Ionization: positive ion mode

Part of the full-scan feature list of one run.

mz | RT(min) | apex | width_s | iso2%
820.207 | 4.41 | 2.0e1 | 3 | -
558.057 | 4.42 | 1.2e1 | 3 | -
785.206 | 4.43 | 1.9e1 | 4 | -
177.056 | 4.43 | 1.0e1 | 3 | -
576.128 | 4.44 | 1.6e1 | 3 | -
114.972 | 4.45 | 1.2e1 | 11 | -
130.006 | 4.45 | 7.1e0 | 4 | -
565.160 | 4.46 | 3.2e1 | 4 | -
580.163 | 4.46 | 1.7e1 | 2 | -
117.936 | 4.46 | 1.2e1 | 4 | -
171.993 | 4.48 | 1.6e1 | 9 | -
593.141 | 4.49 | 1.9e1 | 3 | -
153.123 | 4.49 | 3.0e0 | 3 | -
159.964 | 4.51 | 1.4e1 | 11 | -
577.154 | 4.52 | 1.9e1 | 5 | -
777.091 | 4.52 | 1.8e1 | 3 | -
358.315 | 4.52 | 1.0e1 | 3 | -
201.122 | 4.52 | 9.1e0 | 3 | -
112.019 | 4.53 | 1.8e1 | 6 | -
154.998 | 4.53 | 1.5e1 | 4 | -
258.870 | 4.53 | 6.1e0 | 5 | -
319.080 | 4.54 | 3.9e1 | 4 | -
415.095 | 4.55 | 1.9e1 | 4 | -
565.167 | 4.55 | 1.6e1 | 7 | -
184.978 | 4.55 | 9.3e0 | 4 | -
143.954 | 4.56 | 1.1e1 | 5 | -
654.119 | 4.57 | 7.1e0 | 3 | -
159.961 | 4.57 | 1.5e1 | 4 | -
759.212 | 4.58 | 3.7e1 | 3 | -
788.245 | 4.58 | 2.8e1 | 3 | -
158.008 | 4.58 | 2.2e1 | 6 | -
100.508 | 4.58 | 1.2e1 | 4 | -
145.931 | 4.59 | 1.2e1 | 5 | -
169.979 | 4.60 | 1.8e1 | 8 | -
140.994 | 4.60 | 6.1e0 | 4 | -
582.160 | 4.62 | 1.9e1 | 3 | -
640.178 | 4.63 | 1.5e1 | 4 | -
110.017 | 4.64 | 1.4e1 | 19 | -
594.159 | 4.65 | 2.1e1 | 2 | -
760.227 | 4.65 | 2.0e1 | 3 | -
